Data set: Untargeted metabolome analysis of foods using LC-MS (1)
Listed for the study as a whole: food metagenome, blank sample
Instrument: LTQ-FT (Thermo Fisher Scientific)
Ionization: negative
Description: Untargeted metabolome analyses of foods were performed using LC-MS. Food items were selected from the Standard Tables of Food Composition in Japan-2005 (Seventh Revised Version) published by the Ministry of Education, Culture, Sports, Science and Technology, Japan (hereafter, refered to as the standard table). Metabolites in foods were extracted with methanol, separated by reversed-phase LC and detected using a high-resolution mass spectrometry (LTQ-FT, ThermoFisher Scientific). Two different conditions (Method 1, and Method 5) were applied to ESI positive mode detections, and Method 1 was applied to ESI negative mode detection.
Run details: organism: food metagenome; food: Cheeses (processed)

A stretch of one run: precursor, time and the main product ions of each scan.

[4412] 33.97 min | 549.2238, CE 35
strong (>30%): 531.424 540.407
medium (5-30%): 301.207 506.395 532.483
weak (<5%): 195.112 369.243 507.518 518.337 527.507

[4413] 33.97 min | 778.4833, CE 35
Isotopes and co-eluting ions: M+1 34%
strong (>30%): 438.312
medium (5-30%): 226.147 242.183 292.203 420.262 439.378 535.458 551.366 760.552 761.495

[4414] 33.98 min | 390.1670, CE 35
strong (>30%): 127.925 146.043 261.145
medium (5-30%): 346.357

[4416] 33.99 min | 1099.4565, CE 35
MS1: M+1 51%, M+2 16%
strong (>30%): 1055.431 1081.434
medium (5-30%): 613.429 711.377 1037.414 1063.418
weak (<5%): 369.322 569.327 1019.379 1082.263

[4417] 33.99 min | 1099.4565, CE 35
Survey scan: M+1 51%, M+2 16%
strong (>30%): 1055.502 1081.461 1082.460
medium (5-30%): 613.375 711.225 1037.470 1038.474 1056.483 1063.470 1064.410

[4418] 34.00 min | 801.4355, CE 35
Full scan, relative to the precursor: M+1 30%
strong (>30%): 686.543 783.439
medium (5-30%): 623.537 624.580 641.550 642.491 668.570 685.511 739.452 757.542

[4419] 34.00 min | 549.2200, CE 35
strong (>30%): 531.433 540.455
medium (5-30%): 506.351 532.430
weak (<5%): 301.168 369.331 518.541

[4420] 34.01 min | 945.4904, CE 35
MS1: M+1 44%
strong (>30%): 397.351 660.459 661.521 927.485
medium (5-30%): 307.288 636.545 642.461 643.358 653.429 909.602

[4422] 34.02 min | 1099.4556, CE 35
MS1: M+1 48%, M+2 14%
strong (>30%): 1055.523 1081.433
medium (5-30%): 613.346 711.387 1037.428 1063.438
weak (<5%): 569.315 595.306 667.428 1019.403

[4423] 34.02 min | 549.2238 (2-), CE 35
strong (>30%): 540.420
medium (5-30%): 531.475
weak (<5%): 301.263 369.373 506.416 518.315 532.446 613.391 711.244

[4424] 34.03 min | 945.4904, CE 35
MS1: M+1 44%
strong (>30%): 660.450 661.404 927.462
medium (5-30%): 397.332 636.505 642.438 643.381 653.415 847.507 909.500

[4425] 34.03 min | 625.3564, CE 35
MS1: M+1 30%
strong (>30%): 581.377
medium (5-30%): 537.491
